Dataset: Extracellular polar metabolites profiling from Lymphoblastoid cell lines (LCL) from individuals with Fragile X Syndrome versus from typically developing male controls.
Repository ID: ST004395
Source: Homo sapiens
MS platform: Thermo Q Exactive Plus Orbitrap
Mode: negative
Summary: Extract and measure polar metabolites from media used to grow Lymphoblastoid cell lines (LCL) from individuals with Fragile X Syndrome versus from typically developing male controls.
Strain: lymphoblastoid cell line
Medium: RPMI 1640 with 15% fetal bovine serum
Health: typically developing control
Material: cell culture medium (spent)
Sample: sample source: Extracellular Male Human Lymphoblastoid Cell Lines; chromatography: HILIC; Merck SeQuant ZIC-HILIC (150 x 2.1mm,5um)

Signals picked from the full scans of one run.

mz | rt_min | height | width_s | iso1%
109.039 | 9.77 | 1.5e6 | 59 | -
145.051 | 9.77 | 1.4e6 | 10 | -
261.007 | 9.77 | 1.1e6 | 13 | 10
93.033 | 9.77 | 6.1e5 | 6 | -
98.023 | 9.77 | 5.0e5 | 43 | -
179.055 | 9.79 | 2.5e7 | 14 | 7
130.086 | 9.79 | 1.6e6 | 4 | -
92.024 | 9.79 | 5.6e5 | 16 | -
161.045 | 9.81 | 2.0e6 | 14 | 7
93.033 | 9.84 | 6.8e5 | 4 | -
196.894 | 9.86 | 1.3e7 | 19 | -
178.883 | 9.86 | 3.7e6 | 21 | -
197.894 | 9.86 | 1.5e6 | 21 | 14
194.900 | 9.89 | 6.7e5 | 20 | -
325.184 | 9.89 | 5.0e5 | 30 | -
93.033 | 9.91 | 6.4e5 | 10 | -
96.968 | 9.96 | 1.1e7 | 12 | -
117.018 | 9.96 | 5.8e5 | 23 | -
296.820 | 9.98 | 5.5e5 | 20 | 25
94.979 | 10.13 | 1.7e6 | 43 | -
91.029 | 10.13 | 5.3e5 | 6 | -
107.035 | 10.15 | 1.9e6 | 22 | 5
132.056 | 10.15 | 8.9e5 | 17 | -
93.033 | 10.17 | 6.3e5 | 45 | -
293.136 | 10.20 | 5.1e5 | 13 | 14
78.958 | 10.22 | 2.7e6 | 10 | -
199.969 | 10.39 | 1.8e6 | 17 | -
91.029 | 10.42 | 5.6e5 | 6 | -
132.056 | 10.46 | 8.1e5 | 28 | -
194.905 | 10.54 | 2.1e6 | 39 | -
96.959 | 10.68 | 2.2e6 | 6 | -
98.955 | 10.76 | 7.6e5 | 6 | -
130.086 | 10.78 | 1.2e6 | 4 | -
89.023 | 10.80 | 1.5e6 | 6 | -
96.959 | 10.83 | 5.5e7 | 6 | -
98.955 | 10.83 | 2.5e6 | 6 | -
107.035 | 10.83 | 1.7e6 | 9 | -
83.024 | 10.83 | 8.1e5 | 29 | -
136.891 | 10.83 | 5.0e5 | 28 | -
91.029 | 10.83 | 5.0e5 | 9 | -
259.839 | 10.85 | 3.6e6 | 15 | -
196.885 | 10.85 | 2.5e6 | 20 | -
138.970 | 10.85 | 6.2e5 | 10 | -
94.979 | 10.88 | 2.1e6 | 54 | -
216.981 | 10.88 | 1.2e6 | 20 | 7
98.963 | 10.88 | 5.2e5 | 15 | -
96.959 | 10.90 | 6.1e7 | 4 | -
194.927 | 10.90 | 1.4e7 | 15 | 0
98.955 | 10.90 | 2.7e6 | 9 | -
216.909 | 10.90 | 1.1e6 | 22 | -
80.964 | 10.90 | 5.1e5 | 57 | -
129.018 | 10.95 | 1.2e6 | 9 | 8
93.033 | 10.95 | 6.8e5 | 9 | -
130.086 | 10.97 | 1.3e6 | 10 | -
85.028 | 11.00 | 7.6e5 | 15 | 5
173.008 | 11.02 | 2.7e6 | 13 | 7
129.018 | 11.02 | 1.6e6 | 9 | -
107.035 | 11.05 | 2.2e6 | 9 | -
132.056 | 11.05 | 1.0e6 | 20 | 7
131.035 | 11.05 | 6.9e5 | 9 | -
91.029 | 11.05 | 5.3e5 | 9 | -
191.019 | 11.07 | 9.3e6 | 13 | 7
134.894 | 11.07 | 4.7e6 | 9 | -
111.008 | 11.07 | 1.3e6 | 13 | 6
93.033 | 11.07 | 5.9e5 | 28 | -
135.894 | 11.07 | 5.6e5 | 9 | -
96.968 | 11.14 | 1.7e6 | 22 | -
107.035 | 11.29 | 1.6e6 | 32 | -
96.968 | 11.46 | 1.2e6 | 67 | -
131.081 | 11.56 | 1.8e7 | 17 | 6
93.033 | 11.56 | 6.3e5 | 9 | -
107.035 | 11.73 | 2.6e6 | 6 | -
109.039 | 11.73 | 1.2e6 | 58 | -
132.056 | 11.73 | 1.1e6 | 44 | 9
131.035 | 11.73 | 8.6e5 | 6 | 6
83.024 | 11.73 | 8.3e5 | 29 | -
91.029 | 11.73 | 6.1e5 | 13 | -
122.035 | 11.73 | 6.1e5 | 6 | -
118.040 | 11.73 | 5.6e5 | 7 | -
134.035 | 11.73 | 5.4e5 | 6 | -
157.051 | 11.73 | 5.4e5 | 6 | -
121.051 | 11.73 | 5.2e5 | 6 | -
136.051 | 11.73 | 4.9e5 | 6 | -
94.979 | 11.85 | 3.5e6 | 39 | -
93.033 | 11.85 | 5.9e5 | 16 | -
80.964 | 11.85 | 4.9e5 | 12 | -
130.086 | 11.95 | 1.2e6 | 15 | -
93.033 | 12.02 | 6.1e5 | 35 | -
130.086 | 12.04 | 1.1e6 | 19 | 8
94.979 | 12.19 | 3.7e6 | 9 | -
83.024 | 12.19 | 4.9e5 | 13 | -
80.964 | 12.24 | 5.1e5 | 47 | -
134.894 | 12.31 | 1.5e6 | 6 | -
94.979 | 12.39 | 3.5e6 | 6 | -
130.086 | 12.43 | 9.0e5 | 10 | -
131.035 | 12.48 | 5.4e5 | 6 | -
145.097 | 12.60 | 1.0e7 | 20 | 7
107.035 | 12.65 | 1.3e6 | 23 | -
132.056 | 12.65 | 5.4e5 | 9 | -
130.086 | 12.68 | 9.8e5 | 20 | -
94.979 | 12.72 | 3.9e6 | 15 | -
130.086 | 13.01 | 1.0e6 | 12 | 6
94.979 | 13.04 | 4.1e6 | 20 | -
107.035 | 13.04 | 1.7e6 | 10 | 4
132.056 | 13.04 | 8.6e5 | 25 | 9
145.051 | 13.04 | 7.5e5 | 14 | 7
83.024 | 13.04 | 6.0e5 | 25 | -
131.035 | 13.04 | 5.4e5 | 14 | -
156.077 | 13.06 | 6.8e5 | 20 | -
173.103 | 13.09 | 2.4e7 | 22 | 7
131.081 | 13.11 | 6.3e6 | 22 | 6
521.328 | 13.11 | 5.6e5 | 16 | 22
80.964 | 13.13 | 5.0e5 | 25 | -
369.198 | 13.18 | 9.7e5 | 23 | -
93.033 | 13.21 | 6.1e5 | 105 | -
130.086 | 13.28 | 9.2e5 | 12 | -
107.035 | 13.30 | 1.4e6 | 23 | -
80.964 | 13.45 | 4.9e5 | 7 | -
107.035 | 13.57 | 7.0e5 | 6 | -
94.979 | 13.59 | 3.7e6 | 12 | -
107.035 | 13.69 | 1.1e6 | 20 | -
130.086 | 13.91 | 1.0e6 | 38 | -
107.035 | 13.98 | 1.3e6 | 7 | -
107.035 | 14.06 | 2.1e6 | 7 | -
109.039 | 14.06 | 1.2e6 | 29 | -
83.024 | 14.06 | 9.7e5 | 12 | -
130.086 | 14.06 | 8.5e5 | 12 | -
91.029 | 14.06 | 5.5e5 | 7 | -
80.964 | 14.06 | 5.1e5 | 19 | -
107.035 | 14.23 | 1.3e6 | 7 | -
94.979 | 14.30 | 3.8e6 | 6 | -
130.086 | 14.33 | 7.5e5 | 10 | -
80.964 | 14.45 | 4.9e5 | 25 | -
128.034 | 14.47 | 1.0e6 | 50 | -
83.024 | 14.47 | 6.3e5 | 20 | -
94.979 | 14.52 | 3.8e6 | 10 | -
130.086 | 14.57 | 8.0e5 | 13 | -
130.086 | 14.72 | 7.7e5 | 12 | -
94.979 | 14.76 | 3.8e6 | 16 | -
80.964 | 14.76 | 4.9e5 | 25 | -
83.024 | 14.79 | 8.2e5 | 13 | 3
93.033 | 14.86 | 5.7e5 | 45 | -
132.056 | 14.89 | 8.4e5 | 38 | -
130.086 | 14.89 | 7.7e5 | 9 | -
107.035 | 14.91 | 1.9e6 | 45 | -
91.029 | 14.91 | 5.0e5 | 12 | -
83.024 | 14.98 | 5.6e5 | 9 | -
130.086 | 15.01 | 7.5e5 | 9 | -
94.979 | 15.20 | 3.7e6 | 10 | -
130.086 | 15.23 | 7.0e5 | 4 | -
107.035 | 15.40 | 1.3e6 | 6 | -
83.024 | 15.40 | 6.3e5 | 10 | -
94.979 | 15.45 | 3.9e6 | 6 | -
130.086 | 15.45 | 7.9e5 | 15 | -
83.024 | 15.54 | 6.0e5 | 9 | -
93.033 | 15.54 | 5.7e5 | 37 | -
107.035 | 15.72 | 1.8e6 | 23 | -
83.024 | 15.72 | 6.7e5 | 7 | -
130.086 | 15.76 | 7.5e5 | 18 | -
94.979 | 15.79 | 3.7e6 | 6 | -
93.033 | 15.91 | 5.2e5 | 7 | -
130.086 | 15.98 | 7.0e5 | 6 | -
109.039 | 16.13 | 1.2e6 | 97 | -
122.035 | 16.13 | 6.9e5 | 9 | -
91.029 | 16.13 | 5.3e5 | 10 | -
130.086 | 16.25 | 7.8e5 | 28 | -
91.029 | 16.25 | 5.0e5 | 6 | -
94.979 | 16.28 | 3.6e6 | 20 | -
